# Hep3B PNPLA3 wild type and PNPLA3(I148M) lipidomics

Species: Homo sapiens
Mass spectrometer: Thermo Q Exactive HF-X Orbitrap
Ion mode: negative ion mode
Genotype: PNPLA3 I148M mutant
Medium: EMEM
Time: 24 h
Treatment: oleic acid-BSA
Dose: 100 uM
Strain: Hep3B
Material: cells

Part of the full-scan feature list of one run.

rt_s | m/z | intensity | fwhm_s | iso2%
852 | 234.9292 | 5.0e4 | 26 | -
852 | 852.5202 | 3.9e4 | 10 | -
852 | 1034.4876 | 3.6e4 | 7 | -
853 | 934.6541 | 1.0e5 | 13 | -
853 | 1024.6605 | 5.7e4 | 6 | -
853 | 933.6426 | 5.6e4 | 11 | -
853 | 629.4434 | 5.3e4 | 32 | -
853 | 730.5388 | 5.0e4 | 10 | -
853 | 685.5058 | 4.1e4 | 29 | -
853 | 816.6127 | 1.5e5 | 19 | -
853 | 297.1529 | 7.3e4 | 75 | -
853 | 965.6214 | 5.6e4 | 7 | -
853 | 486.0029 | 4.3e4 | 17 | -
853 | 359.0708 | 3.6e4 | 30 | -
854 | 1196.7883 | 2.5e5 | 7 | 29
854 | 840.6130 | 2.4e5 | 12 | 17
854 | 897.6317 | 1.9e5 | 11 | 13
854 | 674.4846 | 5.6e4 | 44 | -
854 | 770.6294 | 5.2e4 | 5 | -
854 | 720.5901 | 4.0e4 | 17 | -
854 | 802.5985 | 3.7e4 | 15 | -
854 | 991.6573 | 3.7e4 | 4 | -
854 | 1076.8887 | 3.7e4 | 9 | -
855 | 826.6400 | 1.3e5 | 6 | -
855 | 1036.5696 | 1.3e5 | 7 | -
855 | 590.5519 | 4.7e4 | 6 | -
856 | 932.6389 | 7.1e4 | 14 | -
856 | 1098.5399 | 5.8e4 | 6 | -
856 | 890.5679 | 5.7e4 | 7 | -
856 | 1104.5569 | 5.2e4 | 5 | -
856 | 700.5010 | 3.9e4 | 14 | -
857 | 743.6050 | 2.1e5 | 9 | -
857 | 769.6230 | 1.2e5 | 10 | -
857 | 1367.8399 | 7.8e4 | 5 | -
857 | 482.4660 | 7.4e4 | 32 | -
857 | 867.6327 | 6.7e4 | 7 | -
858 | 871.6164 | 2.4e5 | 13 | -
858 | 1030.5530 | 8.7e4 | 11 | -
858 | 1037.5743 | 7.7e4 | 8 | -
858 | 881.5326 | 5.8e4 | 7 | -
